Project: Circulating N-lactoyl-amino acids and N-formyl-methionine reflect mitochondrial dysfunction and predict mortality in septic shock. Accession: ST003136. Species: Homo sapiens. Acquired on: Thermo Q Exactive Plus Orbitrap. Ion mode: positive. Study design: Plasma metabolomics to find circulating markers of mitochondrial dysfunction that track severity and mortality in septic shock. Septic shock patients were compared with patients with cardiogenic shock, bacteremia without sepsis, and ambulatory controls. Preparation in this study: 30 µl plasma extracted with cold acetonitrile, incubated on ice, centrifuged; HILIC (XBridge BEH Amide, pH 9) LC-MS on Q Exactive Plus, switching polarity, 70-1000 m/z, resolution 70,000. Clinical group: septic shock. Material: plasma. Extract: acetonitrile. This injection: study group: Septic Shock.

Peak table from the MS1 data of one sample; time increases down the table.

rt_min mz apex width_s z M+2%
1.44 124.039 1.1e6 3 - -
1.46 266.080 1.9e6 5 - -
1.46 584.263 1.3e6 3 - -
1.46 142.123 1.2e6 6 - -
1.46 74.096 1.2e6 6 - -
1.46 762.174 1.2e6 3 - -
1.46 254.009 1.1e6 3 - -
1.46 172.133 1.1e6 3 - -
1.46 108.044 1.0e6 5 - -
1.46 169.097 8.7e5 3 - -
1.46 585.269 8.1e5 3 - -
1.46 185.115 6.8e5 5 - -
1.46 543.166 6.3e5 5 - -
1.46 383.091 5.6e5 3 - -
1.46 198.128 5.2e5 5 - -
1.46 190.017 5.0e5 3 - -
1.46 316.075 3.9e5 5 - -
1.46 151.062 3.9e5 6 - -
1.46 581.240 3.8e5 5 - -
1.46 295.227 3.6e5 3 - -
1.46 126.055 3.5e5 3 - -
1.46 130.086 2.9e5 6 - -
1.46 260.058 2.8e5 5 - -
1.46 85.076 2.2e5 11 - -
1.46 111.092 2.0e5 6 - -
1.46 151.099 2.0e5 5 - -
1.46 188.165 1.7e5 8 - -
1.48 559.260 1.9e6 6 1 -
1.48 331.165 1.8e6 5 1 -
1.48 790.574 1.5e6 5 1 -
1.48 149.117 1.5e6 6 - -
1.48 822.635 1.5e6 7 1 17
1.48 80.049 1.1e6 27 - -
1.48 816.590 7.0e5 5 - -
1.48 848.652 6.6e5 6 1 -
1.48 830.568 6.5e5 5 1 -
1.48 396.032 6.3e5 6 - -
1.48 325.248 6.2e5 6 - -
1.48 92.731 5.6e5 5 - -
1.48 846.637 4.5e5 5 - -
1.48 764.559 4.2e5 6 1 -
1.48 774.543 3.5e5 5 - -
1.48 876.682 3.4e5 8 - -
1.48 124.999 3.2e5 5 - -
1.48 140.107 3.1e5 8 - -
1.48 183.149 3.1e5 5 - -
1.48 575.255 2.9e5 5 - -
1.48 92.843 2.8e5 5 - -
1.48 860.615 2.7e5 5 - -
1.48 247.108 2.4e5 6 - -
1.48 874.667 2.2e5 5 - -
1.48 207.113 2.2e5 6 - -
1.48 181.043 2.0e5 8 - -
1.48 243.207 1.8e5 7 - -
1.48 872.651 1.7e5 5 - -
1.48 414.270 1.6e5 7 - -
1.50 156.138 2.1e6 6 1 -
1.50 89.841 2.1e6 5 - -
1.50 87.398 1.1e6 3 - -
1.50 804.554 1.0e6 6 1 -
1.50 89.952 9.4e5 5 - -
1.50 174.149 8.3e5 6 - -
1.50 88.288 7.1e5 5 - -
1.50 820.583 5.3e5 5 1 -
1.50 850.668 4.7e5 6 1 -
1.50 748.527 4.7e5 5 1 -
1.50 822.599 3.3e5 6 - -
1.50 332.149 3.3e5 8 - -
1.50 776.559 2.9e5 5 - -
1.50 303.064 2.8e5 7 - -
1.50 778.537 2.7e5 6 - -
1.50 195.639 2.7e5 5 - -
1.50 251.185 2.1e5 5 - -
1.52 86.949 1.7e6 6 - -
1.52 742.574 1.7e6 8 1 -
1.52 754.539 7.4e5 7 1 -
1.52 399.122 6.3e5 6 - -
1.52 792.552 4.7e5 6 1 -
1.52 750.544 4.6e5 7 1 -
1.52 126.091 3.8e5 7 - -
1.52 752.558 3.6e5 7 1 -
1.52 86.096 3.4e5 22 - -
1.52 361.201 3.3e5 8 - -
1.52 261.000 3.2e5 6 - -
1.52 724.527 2.5e5 10 - -
1.52 89.615 2.5e5 7 - -
1.52 147.055 2.0e5 12 - -
1.52 87.621 2.0e5 5 - -
1.52 98.983 1.5e5 9 - -
1.52 878.697 1.5e5 22 - -
1.52 195.890 1.5e5 5 - -
1.54 768.553 1.4e6 8 1 -
1.54 87.510 1.2e6 7 - -
1.54 764.522 1.2e6 7 1 -
1.54 155.070 8.4e5 7 - -
1.54 125.000 7.7e5 9 - -
1.54 766.537 7.0e5 8 1 -
1.54 770.566 6.2e5 8 - -
1.54 98.984 6.0e5 15 - -
1.54 84.060 6.0e5 6 - -
